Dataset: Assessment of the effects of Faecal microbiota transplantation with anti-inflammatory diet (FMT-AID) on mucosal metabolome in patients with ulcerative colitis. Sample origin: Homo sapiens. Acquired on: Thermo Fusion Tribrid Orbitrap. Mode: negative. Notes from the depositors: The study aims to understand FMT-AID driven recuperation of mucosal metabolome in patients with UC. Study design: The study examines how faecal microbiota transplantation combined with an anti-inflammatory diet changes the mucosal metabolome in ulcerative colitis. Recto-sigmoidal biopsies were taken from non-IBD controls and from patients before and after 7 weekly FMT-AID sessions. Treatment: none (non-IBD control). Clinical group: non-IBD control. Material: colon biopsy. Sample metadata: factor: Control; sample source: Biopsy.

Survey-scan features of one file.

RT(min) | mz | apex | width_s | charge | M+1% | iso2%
0.77 | 353.121 | 2.6e5 | 7 | - | - | -
0.77 | 345.098 | 1.5e5 | 7 | - | - | -
0.77 | 201.088 | 1.3e5 | 5 | - | - | -
0.77 | 189.088 | 1.3e5 | 7 | - | - | -
0.77 | 221.067 | 1.1e5 | 7 | - | - | -
0.77 | 185.057 | 9.6e4 | 8 | - | - | -
0.77 | 112.052 | 7.6e4 | 8 | - | - | -
0.77 | 361.103 | 7.0e4 | 7 | - | - | -
0.77 | 221.048 | 6.8e4 | 7 | - | - | -
0.80 | 290.100 | 2.9e5 | 8 | - | - | -
0.80 | 261.073 | 2.4e5 | 7 | - | - | -
0.80 | 249.041 | 2.0e5 | 7 | - | - | -
0.80 | 247.094 | 2.0e5 | 5 | - | - | -
0.80 | 101.024 | 1.8e5 | 21 | - | - | -
0.80 | 161.026 | 1.8e5 | 8 | - | - | -
0.80 | 149.045 | 1.7e5 | 12 | - | - | -
0.80 | 117.000 | 1.6e5 | 8 | - | - | -
0.80 | 447.063 | 1.6e5 | 5 | - | - | -
0.80 | 248.044 | 1.5e5 | 10 | - | - | -
0.80 | 253.991 | 1.2e5 | 7 | - | - | -
0.80 | 205.033 | 1.1e5 | 8 | - | - | -
0.80 | 320.111 | 7.8e4 | 7 | - | - | -
0.80 | 229.047 | 7.7e4 | 7 | - | - | -
0.80 | 317.111 | 7.6e4 | 7 | - | - | -
0.80 | 114.056 | 7.6e4 | 7 | - | - | -
0.80 | 336.061 | 7.5e4 | 9 | - | - | -
0.83 | 166.973 | 2.3e5 | 8 | - | - | -
0.83 | 285.019 | 2.2e5 | 9 | - | - | -
0.83 | 280.036 | 2.1e5 | 9 | - | - | -
0.83 | 229.990 | 2.0e5 | 5 | - | - | -
0.83 | 173.009 | 1.9e5 | 9 | - | - | -
0.83 | 247.058 | 1.6e5 | 8 | - | - | -
0.83 | 161.063 | 1.5e5 | 11 | - | - | -
0.83 | 217.017 | 1.3e5 | 9 | - | - | -
0.83 | 99.009 | 1.1e5 | 18 | - | - | -
0.83 | 266.005 | 1.1e5 | 9 | - | - | -
0.83 | 368.060 | 1.1e5 | 9 | - | - | -
0.83 | 354.073 | 9.6e4 | 7 | - | - | -
0.83 | 331.127 | 9.2e4 | 11 | - | - | -
0.83 | 327.011 | 9.1e4 | 7 | - | - | -
0.83 | 171.078 | 8.9e4 | 9 | - | - | -
0.83 | 159.939 | 8.9e4 | 16 | - | - | -
0.83 | 139.980 | 7.6e4 | 11 | - | - | -
0.83 | 323.041 | 7.1e4 | 7 | - | - | -
0.83 | 204.943 | 6.5e4 | 14 | - | - | -
0.83 | 122.966 | 5.6e4 | 16 | - | - | -
0.86 | 105.019 | 2.3e5 | 11 | - | - | -
0.86 | 164.957 | 2.0e5 | 7 | - | - | -
0.86 | 699.118 | 1.9e5 | 9 | - | - | -
0.86 | 258.057 | 1.8e5 | 9 | - | - | -
0.86 | 221.985 | 1.4e5 | 9 | - | - | -
0.86 | 230.007 | 1.4e5 | 17 | - | - | -
0.86 | 372.082 | 1.3e5 | 9 | - | - | -
0.86 | 111.009 | 1.3e5 | 21 | - | - | -
0.86 | 384.038 | 6.4e4 | 9 | - | - | -
0.86 | 312.026 | 6.2e4 | 14 | - | - | -
0.86 | 134.047 | 5.4e4 | 12 | - | - | -
0.86 | 145.014 | 5.3e4 | 28 | - | - | -
0.86 | 392.061 | 4.2e4 | 7 | - | - | -
0.86 | 205.036 | 4.2e4 | 9 | - | - | -
0.86 | 219.978 | 3.4e4 | 7 | - | - | -
0.89 | 139.998 | 2.5e5 | 7 | - | - | -
0.89 | 379.084 | 2.3e5 | 7 | - | - | -
0.89 | 261.020 | 2.1e5 | 9 | - | - | -
0.89 | 142.991 | 1.7e5 | 7 | - | - | -
0.89 | 420.023 | 1.3e5 | 9 | - | - | -
0.89 | 537.064 | 1.2e5 | 9 | - | - | -
0.89 | 304.035 | 1.0e5 | 11 | - | - | -
0.89 | 527.104 | 8.2e4 | 13 | - | - | -
0.89 | 85.029 | 7.2e4 | 16 | - | - | -
0.89 | 378.014 | 4.7e4 | 7 | - | - | -
0.89 | 291.013 | 4.6e4 | 13 | - | - | -
0.92 | 228.994 | 1.2e5 | 9 | - | - | -
0.92 | 303.050 | 1.2e5 | 11 | - | - | -
0.92 | 134.865 | 1.1e5 | 18 | - | - | -
0.92 | 232.903 | 8.4e4 | 13 | - | - | -
0.92 | 364.986 | 8.0e4 | 23 | - | - | -
0.92 | 521.971 | 7.8e4 | 7 | - | - | -
0.92 | 152.002 | 7.5e4 | 25 | - | - | -
0.92 | 459.101 | 6.6e4 | 11 | - | - | -
0.92 | 314.994 | 5.9e4 | 13 | - | - | -
0.92 | 134.866 | 5.8e4 | 18 | - | - | -
0.92 | 187.109 | 5.8e4 | 11 | - | - | -
0.92 | 296.983 | 5.0e4 | 12 | - | - | -
0.92 | 170.902 | 4.8e4 | 11 | - | - | -
0.92 | 335.967 | 4.4e4 | 13 | - | - | -
0.92 | 342.072 | 3.7e4 | 13 | - | - | -
0.92 | 477.111 | 3.6e4 | 7 | - | - | -
0.92 | 248.979 | 3.5e4 | 34 | - | - | -
0.92 | 430.124 | 3.5e4 | 7 | - | - | -
0.92 | 394.956 | 3.4e4 | 32 | - | - | -
0.92 | 576.180 | 2.6e4 | 9 | - | - | -
0.95 | 451.051 | 2.5e5 | 27 | 1 | 13 | -
0.95 | 500.127 | 2.5e5 | 13 | 1 | 18 | -
0.95 | 401.058 | 2.2e5 | 11 | - | - | -
0.95 | 258.039 | 1.9e5 | 23 | - | - | -
0.95 | 194.939 | 1.8e5 | 34 | - | - | -
0.95 | 223.849 | 1.8e5 | 7 | - | - | -
0.95 | 419.069 | 1.7e5 | 11 | - | - | -
0.95 | 221.852 | 1.7e5 | 7 | - | - | -
